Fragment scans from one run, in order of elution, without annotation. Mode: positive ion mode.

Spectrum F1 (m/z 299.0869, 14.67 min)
107.0808/23.4
167.0313/21.5
173.0892/19.6
187.0748/20.8
256.0735/100.0
284.0749/68.3
285.1049/30.9

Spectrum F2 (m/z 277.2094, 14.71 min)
67.0547/14.1
69.0702/7.1
77.0374/10.0
79.0539/59.5
81.0704/25.9
83.0851/9.6
85.0765/5.9
91.0535/51.9
93.0715/100.0
94.0742/7.4
95.0866/23.6
97.0297/9.6
97.1015/8.7
105.0777/12.0
107.0864/35.8
108.0925/5.4
109.1018/12.7
111.0763/8.5
119.0816/11.1
121.0647/13.1
121.1000/43.3
122.1056/7.3
133.0995/8.2
134.1023/6.0
135.1190/17.2
147.1138/6.2
149.1310/6.5
199.1772/7.1
235.1889/7.8

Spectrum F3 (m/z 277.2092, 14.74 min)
67.0540/19.4
69.0717/11.6
71.0495/4.0
73.0603/3.3
77.0364/7.7
79.0540/55.0
81.0701/19.6
83.0858/11.4
85.0664/4.5
91.0537/31.3
93.0700/100.0
94.0729/14.5
95.0859/27.1
105.0700/21.2
106.0719/3.4
107.0850/41.4
108.0900/3.6
109.1019/9.6
111.0782/4.4
119.0896/9.0
121.1013/22.4
121.1456/3.9
122.1053/4.2
133.1002/9.9
135.1176/34.0
143.0629/3.8
147.1170/5.5
149.1326/10.4
171.1080/4.7
231.2028/3.8

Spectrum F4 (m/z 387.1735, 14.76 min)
193.0957/4.3
209.1036/5.4
210.1004/9.6
213.0950/4.4
221.1262/5.0
223.1157/4.5
227.0948/7.8
228.1204/11.6
235.1477/5.2
238.1367/9.7
239.1069/33.2
240.1157/7.2
241.1219/30.9
242.1300/5.8
250.1299/8.7
253.0922/8.5
253.1588/100.0
254.0932/14.5
254.1626/13.9
255.1030/7.1
263.1404/14.9
265.1637/13.3
266.1368/5.4
267.1039/64.6
268.0998/10.2
269.1166/16.9
271.0947/8.7
281.1549/84.0
282.1553/18.8
283.1664/25.5
291.1415/9.7
291.1867/5.1
294.1239/12.3
309.1478/79.7
310.1521/16.2
327.1557/4.8

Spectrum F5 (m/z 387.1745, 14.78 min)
209.0952/4.6
225.0927/9.2
226.1255/4.5
227.1146/6.1
228.1111/6.1
235.1500/7.5
238.1418/7.5
239.1070/25.3
241.1210/33.1
242.1363/5.1
247.1479/4.4
248.1226/8.6
253.0866/17.9
253.1588/100.0
254.0906/8.2
254.1670/14.4
255.1022/10.9
263.1427/19.9
265.1618/8.9
266.1299/4.3
267.1006/61.7
268.1046/11.4
269.1177/11.6
270.1267/4.3
271.0983/9.0
281.1537/65.9
282.1602/14.9
283.1724/26.6
283.2187/8.9
291.1363/5.7
292.1432/5.7
294.1305/8.1
309.1505/55.8
309.2209/10.2
310.1522/16.2
327.1521/4.1

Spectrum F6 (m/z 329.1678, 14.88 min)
69.0693/10.3
95.0860/19.9
109.1018/22.8
123.1131/8.1
163.0372/4.8
187.0391/8.4
189.0553/31.3
201.0546/10.4
203.0733/8.3
207.0648/16.3
213.0574/17.4
215.0727/14.8
217.0897/6.7
219.0603/5.0
221.1068/4.7
227.0704/19.6
227.1076/13.0
228.1084/5.0
229.0818/12.1
231.0663/7.2
233.0796/6.6
241.0912/11.5
245.0814/11.3
255.1012/45.1
256.1141/9.1
269.1152/11.4
273.1097/6.7
273.1793/5.5
281.1057/5.3
283.1663/6.7
284.1704/4.6
288.1458/5.6
311.1655/100.0
312.1665/25.3
313.1667/6.0
313.2202/4.6

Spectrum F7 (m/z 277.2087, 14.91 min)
67.0537/12.2
67.0784/3.5
69.0689/16.7
71.0881/2.9
72.0540/3.7
77.0392/10.7
79.0540/70.0
80.0618/4.3
81.0719/19.9
82.0715/2.9
83.0911/4.5
85.0653/3.7
91.0544/23.1
93.0699/100.0
94.0725/6.8
95.0848/21.1
97.0679/5.9
105.0416/3.8
105.0742/7.7
107.0865/26.0
108.0877/6.1
109.0647/3.8
109.1025/8.5
117.0705/5.6
119.0832/7.8
121.0633/3.7
121.1014/22.2
122.1065/3.7
129.0669/3.4
133.1008/6.4
135.1177/21.4
147.1189/6.2
149.0953/3.7
149.1298/6.2
161.1348/4.5
193.1465/2.9

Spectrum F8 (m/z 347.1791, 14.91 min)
69.0713/14.9
95.0953/6.0
109.0982/20.5
110.1050/5.9
111.1203/9.5
127.1065/6.5
181.0487/6.3
189.0529/32.7
207.0668/27.3
209.1042/6.0
215.0775/7.6
217.1585/6.7
219.0639/16.8
229.0877/17.0
229.1219/9.6
241.0876/7.2
243.0980/6.6
243.1359/6.1
245.0904/8.0
247.0884/6.6
249.1111/6.2
255.1035/33.7
268.1059/9.2
268.1406/5.8
269.1668/5.9
271.1339/23.3
272.1406/11.5
273.1144/15.7
283.1709/8.1
289.1434/10.7
311.1638/100.0
312.1661/15.7
313.1695/8.0
329.1801/40.9
329.3172/8.5
330.1726/6.9

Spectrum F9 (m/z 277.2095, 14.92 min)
67.0566/24.8
69.0715/7.2
73.0701/4.5
77.0401/11.8
79.0544/94.5
80.0582/3.8
81.0336/3.9
81.0686/33.1
82.0740/8.4
83.0480/6.1
83.0853/14.6
85.0199/4.0
85.0636/4.3
91.0539/25.8
93.0696/100.0
94.0750/7.5
95.0873/17.0
97.1018/7.5
101.0601/3.9
105.0680/15.9
107.0854/51.4
109.1012/10.6
119.0849/11.3
121.1037/26.9
122.1035/6.9
133.1044/8.2
135.1159/32.0
136.1196/4.2
147.1183/5.3
149.0976/4.7
149.1336/7.6
149.1762/4.1
159.1126/4.1
161.1344/5.0
163.1418/4.8
170.0553/4.1

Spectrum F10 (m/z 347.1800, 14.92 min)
69.0688/20.4
81.0691/5.5
109.0997/7.9
163.0333/5.3
181.0473/6.7
187.0453/4.7
189.0554/19.9
192.0794/4.9
201.0614/5.5
205.0505/7.5
207.0643/20.8
215.0705/6.8
219.0618/7.1
220.0863/6.4
229.0908/9.7
231.0641/5.7
231.1082/7.9
233.0930/6.9
243.1057/4.9
245.0845/5.8
247.0946/8.6
249.1332/5.3
255.1003/42.2
256.1071/4.7
259.0881/7.8
268.1083/7.6
269.1247/5.1
271.1359/27.8
273.1107/9.7
287.1607/6.0
289.1379/9.5
311.1648/100.0
312.1705/26.2
329.1779/30.2
330.1739/8.5
330.2376/5.7

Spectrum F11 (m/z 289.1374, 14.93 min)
95.0853/5.6
163.0366/44.2
164.0450/6.4
181.0489/6.3
189.0527/27.4
189.1111/7.4
207.0660/9.9
215.0773/15.0
229.0820/17.5
233.0768/4.8
271.1303/100.0
272.1429/18.3

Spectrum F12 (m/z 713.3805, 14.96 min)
109.1017/14.4
111.1125/6.8
123.1131/6.5
127.1114/15.6
189.0602/9.7
191.0665/8.7
203.0676/6.5
207.0674/80.1
221.0818/18.9
245.1388/7.1
246.1160/9.5
249.1288/9.2
273.1117/15.4
287.1356/6.9
289.1422/9.8
311.1628/9.1
313.1794/47.6
314.1766/8.2
315.1961/7.4
327.1648/6.2
329.1740/100.0
330.1752/22.3
331.1939/48.2
331.2615/14.1
347.1876/57.5
348.1852/15.0
349.2003/7.3
482.9417/7.7
535.2256/11.3
553.2322/16.2
554.2350/8.6
659.3521/8.4
677.3555/21.4
677.4488/9.5
678.3788/6.7
695.3818/23.1

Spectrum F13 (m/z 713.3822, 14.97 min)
81.0751/5.3
109.1010/9.2
127.1140/12.3
189.0517/8.0
191.0801/5.6
207.0658/67.9
208.0648/6.6
219.0694/7.1
221.0777/15.2
237.0776/5.8
247.1129/10.4
249.1344/6.2
273.1104/8.5
291.1182/7.1
311.1626/11.5
313.1804/23.9
314.1904/9.6
319.1920/19.6
327.1571/10.3
329.1744/100.0
330.1910/24.5
331.1928/37.9
332.1973/11.3
347.1870/92.4
348.1888/23.3
349.2045/10.2
535.2324/16.0
553.2333/12.9
659.3497/16.0
659.4086/9.3
660.3669/8.4
660.4044/9.2
677.3671/24.9
678.3769/12.6
695.3699/19.1
696.3732/12.7

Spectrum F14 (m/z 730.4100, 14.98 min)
100.0705/4.6
127.1117/17.3
189.0509/5.0
190.0562/7.1
205.1230/4.2
207.0655/47.5
208.0672/15.0
223.0513/4.4
235.0886/4.6
247.0919/5.2
249.1148/8.1
273.1130/6.3
287.1276/13.9
291.1377/7.8
305.1441/11.1
311.1659/4.9
313.1779/15.3
314.1759/5.1
319.1866/11.7
329.1789/60.1
330.1862/4.7
330.2895/4.4
331.1877/28.1
347.1867/100.0
348.1907/17.7
350.2061/4.3
365.1894/4.9
522.6663/4.4
535.2136/5.3
535.2792/6.8
553.2435/7.2
659.3308/4.9
677.3812/9.0
678.3729/6.6
695.3725/11.8
695.4620/4.7

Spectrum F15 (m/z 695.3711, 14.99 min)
109.0996/22.4
123.1189/6.1
207.0651/33.8
208.0724/5.5
221.0854/11.2
231.1074/9.9
249.1063/14.0
249.1617/6.5
273.1195/9.5
286.1745/5.5
287.1316/7.0
313.1777/100.0
313.2956/9.3
314.1807/17.2
319.1846/5.5
319.2233/9.1
327.1636/6.2
329.1714/67.6
330.1855/15.8
331.1883/39.0
332.1937/14.6
347.1841/64.0
348.1854/7.4
365.2223/6.3
520.2878/7.1
645.3689/5.6
659.4918/5.5
660.3570/6.0
677.3689/16.7
677.4429/13.1
678.3785/7.4
695.3651/6.4

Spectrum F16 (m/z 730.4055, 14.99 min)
123.1180/6.5
127.1116/15.8
189.0548/6.0
207.0654/56.7
208.0720/6.5
219.0700/4.8
247.1031/4.5
249.1123/8.9
255.1135/5.7
273.1106/5.3
275.1323/5.8
287.1197/6.1
289.1455/4.8
305.1444/9.8
311.1730/6.1
313.1809/26.3
314.1848/4.7
319.1943/9.9
327.1520/7.0
329.1761/62.4
330.1793/20.8
331.1972/16.9
332.2019/8.9
347.1902/100.0
348.1920/22.3
349.1978/6.8
535.2219/9.7
553.2535/24.7
554.3007/5.1
659.3681/8.9
677.3764/19.3
678.3828/14.1
695.3873/9.0
696.3620/6.4
696.4240/6.2
696.6557/7.5

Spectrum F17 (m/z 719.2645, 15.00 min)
289.1848/3.0
395.1028/3.7
517.1196/36.0
518.1237/5.6
518.2032/3.4
535.1251/26.2
536.1305/8.9
537.1315/2.9
641.2415/5.7
641.3660/2.9
643.1898/2.9
659.2297/3.9
659.3443/3.8
660.2761/5.1
680.1382/2.8
701.2518/15.4
702.2639/8.2
719.2636/100.0

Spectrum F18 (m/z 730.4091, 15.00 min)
109.1045/6.2
127.1085/19.7
128.1166/5.1
189.0517/7.8
207.0648/78.5
208.0646/7.3
208.1047/6.4
219.0759/5.9
221.0927/11.6
273.1046/6.6
287.1205/6.6
289.1364/8.4
291.1164/6.8
305.1447/10.4
313.1805/23.9
314.1840/6.1
319.1876/11.2
320.3366/5.4
327.1585/7.3
329.1733/68.7
330.1791/16.3
331.1966/20.7
332.1974/5.8
347.1854/100.0
348.1955/27.8
349.1909/6.6
535.2284/19.4
536.2513/7.1
553.2454/23.4
554.2447/5.1
659.3612/10.5
677.3522/12.6
678.3630/10.2
695.3882/15.1
695.4512/8.0
696.3566/6.4

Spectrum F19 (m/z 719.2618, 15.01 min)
109.1076/2.6
517.1111/38.4
518.1299/9.8
519.1292/3.0
535.1315/39.7
536.1217/17.0
641.2279/5.3
642.2437/2.9
659.2432/4.1
660.2310/2.9
701.2640/23.9
701.3511/6.9
701.4624/3.3
702.2766/7.8
703.2643/3.8
705.3909/2.4
719.2662/100.0

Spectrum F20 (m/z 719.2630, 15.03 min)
151.0567/1.7
517.1097/27.9
518.1158/6.4
519.1389/2.1
519.2219/1.5
535.1199/27.1
535.3330/2.0
536.1252/7.7
641.2596/2.1
641.3350/2.0
642.2217/2.0
659.2531/5.6
659.3390/1.6
660.2885/3.2
692.2947/1.6
701.2604/17.0
702.2606/9.9
702.6104/2.1
703.3476/1.7
704.4094/2.2
719.2730/100.0

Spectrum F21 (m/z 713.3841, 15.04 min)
109.0989/19.2
127.1136/13.7
189.0535/11.0
205.0561/7.2
207.0660/79.8
208.0776/8.5
221.0832/10.5
249.1310/6.5
273.1230/7.2
285.1942/8.2
305.2008/5.2
311.1765/6.8
313.1885/23.4
314.1793/7.8
319.1907/13.1
327.1577/7.8
329.1766/100.0
330.1783/26.9
331.1935/34.5
332.1909/5.2
347.1878/74.4
348.1914/22.1
349.1975/8.8
377.0912/6.6
393.8903/6.9
535.2324/12.4
553.2404/18.2
554.2521/5.8
659.3571/11.8
659.4289/7.3
660.3591/11.3
677.3616/17.5
677.5379/5.5
678.3824/19.3
695.3799/17.9
696.3751/10.1

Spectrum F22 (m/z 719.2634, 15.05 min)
81.0694/1.8
274.1891/2.2
447.2145/2.1
517.1149/33.3
518.1300/4.4
519.1185/2.5
535.1259/26.5
536.1268/17.3
641.2433/5.1
641.3654/2.0
642.2311/1.9
659.2546/4.4
659.3335/4.1
660.2471/3.9
690.3435/2.7
701.2562/20.1
702.2669/8.0
702.3510/5.9
703.2783/2.0
719.2685/100.0

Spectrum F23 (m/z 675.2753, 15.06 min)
161.0598/5.9
207.0625/7.3
329.1638/4.8
331.0835/8.8
347.1908/5.7
491.1331/100.0
492.1326/33.2
492.2452/5.6
493.1349/5.1
615.2416/10.3
615.3119/10.2
616.2429/6.8
616.3189/4.8
675.2763/57.8

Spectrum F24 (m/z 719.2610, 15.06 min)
517.1063/100.0
518.0990/13.8
519.1391/10.7
535.1293/70.9
536.1183/17.6
536.2775/6.6
640.7688/7.4
641.2274/14.6
642.2534/10.0
659.2594/22.8
659.3656/8.3
660.2855/6.6
701.2667/52.1
702.2559/15.7
702.3511/14.9

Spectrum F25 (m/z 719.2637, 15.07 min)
517.1045/39.9
518.1121/9.1
519.1219/3.7
535.1270/29.8
536.1348/12.5
536.2037/4.5
641.2312/8.3
641.3383/3.3
643.2365/3.1
659.2457/11.2
660.2462/3.5
701.2569/19.6
702.2614/11.6
719.2707/100.0

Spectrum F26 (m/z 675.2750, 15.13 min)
135.1148/4.5
303.2384/2.9
329.1829/4.5
491.1343/60.9
492.1384/17.1
493.1257/3.2
604.2870/3.8
615.2566/11.0
616.2777/3.4
642.3667/3.1
658.4092/3.0
675.2766/100.0

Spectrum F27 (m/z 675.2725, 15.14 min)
135.1212/3.6
179.1113/3.1
293.1427/3.3
329.1660/3.0
474.1733/2.2
475.8354/2.1
491.1367/71.7
492.1345/20.3
492.2135/3.1
492.2801/2.5
493.1574/3.0
503.2870/2.4
548.2228/2.2
615.2559/10.1
616.2640/6.4
675.2816/100.0

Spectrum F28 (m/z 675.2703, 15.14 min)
83.0463/2.0
93.0639/1.9
249.1445/1.7
469.3936/1.5
491.1349/65.2
492.1376/22.8
492.2597/3.2
493.1491/4.0
503.1138/1.4
505.2089/1.7
517.1055/2.1
615.2700/5.4
616.2679/3.8
660.9692/1.7
675.2791/100.0

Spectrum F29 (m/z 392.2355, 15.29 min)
111.1209/4.8
147.0803/6.7
160.0817/5.9
189.0578/5.9
191.0743/35.9
192.0753/8.7
246.1470/5.2
315.2137/6.6
323.1658/6.7
376.2583/100.0
376.4032/5.7
377.2678/15.2

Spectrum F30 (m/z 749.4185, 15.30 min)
69.0717/2.0
123.1178/6.1
177.0525/2.5
191.0712/61.3
192.0755/7.8
203.0690/6.2
205.0857/19.6
206.0907/4.4
215.1470/2.0
217.0872/3.2
219.1028/13.3
229.1047/2.1
231.1064/4.7
245.1064/2.1
259.1357/16.7
259.1803/3.8
260.1367/2.1
271.2082/3.6
297.1838/9.6
315.1943/100.0
315.3936/2.0
316.1980/17.4
317.2077/2.3
375.2051/2.1

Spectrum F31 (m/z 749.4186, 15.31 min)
109.1073/2.7
111.1168/2.8
123.1173/7.3
191.0697/69.2
192.0717/12.2
203.0720/7.0
205.0840/19.0
206.0933/2.1
217.0940/2.6
219.1012/12.4
231.1074/5.2
233.1161/2.3
245.1165/3.3
259.1329/13.5
297.1859/9.0
298.1883/2.2
315.1945/100.0
316.2012/22.4
317.1925/2.1
593.3661/2.1

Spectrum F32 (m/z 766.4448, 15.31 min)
123.1160/8.9
191.0716/64.9
192.0764/5.9
203.0739/6.9
205.0830/16.0
219.1015/9.5
231.1049/3.0
245.1298/3.1
247.0905/3.2
259.1353/8.2
271.1705/3.2
315.1963/100.0
316.1996/29.4
317.1967/4.7
375.2241/5.4
392.2451/78.4
393.2505/19.6
393.3584/3.0
394.2663/6.1

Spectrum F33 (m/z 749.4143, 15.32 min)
123.1161/5.4
191.0710/67.0
192.0725/9.7
203.0690/3.8
205.0881/12.4
206.0905/4.3
217.0865/5.7
219.1023/11.5
220.1054/2.5
231.0976/5.1
245.1190/2.2
259.1322/7.0
260.1374/2.3
297.1867/9.2
315.1956/100.0
316.1990/21.3

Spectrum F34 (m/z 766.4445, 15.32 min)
109.1016/2.9
113.1310/2.9
123.1165/8.1
191.0706/75.8
192.0724/5.3
203.0645/3.9
205.0873/15.0
219.1048/11.1
222.0973/2.7
231.0985/2.6
241.1201/3.0
245.1089/2.7
259.1349/9.1
315.1940/100.0
316.1972/30.1
375.2112/4.6
392.2409/98.2
393.2451/13.4
414.7064/2.7

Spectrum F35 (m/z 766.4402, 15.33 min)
123.1179/6.0
191.0688/75.2
192.0759/6.9
203.0734/7.5
205.0847/18.8
219.1033/7.8
231.0969/5.6
245.1656/3.2
259.1279/6.5
260.1413/4.2
273.1466/3.6
315.1951/90.0
316.1985/28.5
343.1589/4.1
375.2234/3.5
391.2037/2.9
392.2453/100.0
393.2440/37.7
394.2750/5.1
409.9129/2.8
507.4372/3.3

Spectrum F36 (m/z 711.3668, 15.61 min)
109.0991/12.7
109.1408/4.6
127.1105/15.6
135.1166/11.7
207.0643/24.5
222.0886/5.5
232.1057/4.5
249.1251/5.0
255.1003/13.5
259.1318/8.5
263.0964/4.2
273.1106/13.6
287.1269/13.9
289.1346/4.7
291.1319/11.7
292.1242/5.6
305.1361/8.1
311.1631/23.4
312.1680/7.4
327.1846/4.3
329.1744/100.0
330.1821/19.3
331.1896/5.9
332.2466/4.3
347.1875/50.4
348.1847/9.1
381.0952/5.5
487.2025/4.1
619.2922/5.5
657.3409/4.6
657.4536/4.2
675.2760/5.2
675.3492/10.2
676.3595/7.1
693.3756/9.3
694.3939/4.8

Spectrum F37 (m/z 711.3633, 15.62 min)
109.0999/18.8
127.1113/8.2
135.1168/21.1
136.1182/7.7
205.0477/5.8
207.0687/35.4
208.0883/5.7
220.0868/6.0
233.0916/6.4
245.0770/8.2
247.0936/7.6
249.1973/6.8
255.0967/11.4
259.2261/5.6
273.1146/25.8
274.1382/5.5
287.1234/10.6
289.1493/8.9
291.1224/21.9
292.1414/6.0
311.1636/29.2
312.2730/5.5
319.1832/9.1
327.1591/6.1
329.1721/100.0
330.1799/42.1
345.1539/5.7
347.1869/86.4
348.1906/18.7
505.2680/6.5
620.7349/6.1
675.3525/10.7
676.3608/6.9
677.3550/6.1
693.3588/18.0
694.3919/11.5

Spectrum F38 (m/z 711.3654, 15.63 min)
109.1010/17.5
111.1165/3.9
127.1077/12.8
135.1189/10.5
136.1181/4.8
189.0523/6.8
207.0651/31.5
221.0846/8.4
235.0975/5.7
241.1250/4.8
255.1021/8.0
273.1175/14.7
287.1230/6.4
287.1801/4.1
290.1572/4.2
291.1241/12.4
305.1385/5.2
311.1624/21.0
312.1671/4.7
319.1887/9.4
329.1748/100.0
330.1756/28.4
330.2981/5.7
331.1788/5.5
347.1868/52.6
348.1848/16.8
381.1307/5.0
399.1053/8.0
537.1411/4.3
618.3000/4.8
657.3281/4.3
675.3546/13.3
676.3475/4.7
693.3792/13.3
694.3555/8.9
695.5249/3.9

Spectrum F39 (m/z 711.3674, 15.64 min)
99.0801/10.1
109.0993/10.7
127.1077/11.9
135.1176/8.3
141.1251/6.9
207.0681/35.3
220.0676/6.0
255.1052/9.6
259.1448/7.6
269.1108/5.2
273.1138/17.3
274.1087/9.8
287.1333/10.4
289.1545/5.1
291.1198/19.7
305.1370/5.9
311.1637/28.1
312.1660/11.9
313.1768/6.2
319.1931/8.2
329.1742/100.0
330.1790/26.6
347.1841/42.5
348.1932/9.7
399.1161/9.0
524.1998/5.1
539.0899/5.1
620.3018/5.1
657.3376/5.1
658.3602/6.1
669.0313/4.9
675.3370/7.9
676.3700/10.7
692.3705/6.4
693.3598/11.4
694.3580/6.0

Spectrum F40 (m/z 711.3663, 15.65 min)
81.0658/5.0
109.1004/6.7
124.1311/5.4
127.1092/9.1
135.1181/16.5
189.0786/4.3
207.0664/19.4
219.0595/6.2
221.0798/9.6
247.0921/5.1
249.1155/4.7
255.0898/7.1
259.1343/8.1
261.1325/5.4
273.1131/22.0
283.1027/5.6
287.1307/9.1
291.1174/17.9
291.1520/12.7
305.1299/5.7
311.1626/21.2
319.2005/4.7
329.1725/100.0
330.1754/28.3
331.1510/5.8
331.2102/7.4
347.1846/51.1
348.1885/17.5
367.2315/4.6
381.1014/6.8
472.1035/6.5
475.2003/4.5
675.3380/9.0
676.3518/9.0
693.3597/13.4
694.3765/9.5

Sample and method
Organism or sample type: Eremophila subteretifolia
Mass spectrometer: micrOTOF-Q II
Study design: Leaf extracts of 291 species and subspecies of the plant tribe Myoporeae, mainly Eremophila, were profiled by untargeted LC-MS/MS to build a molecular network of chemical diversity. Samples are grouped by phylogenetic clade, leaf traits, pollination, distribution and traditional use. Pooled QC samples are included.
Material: leaf extract
Phylogenetic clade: h14
Setting: southwestern temperate
Dataset: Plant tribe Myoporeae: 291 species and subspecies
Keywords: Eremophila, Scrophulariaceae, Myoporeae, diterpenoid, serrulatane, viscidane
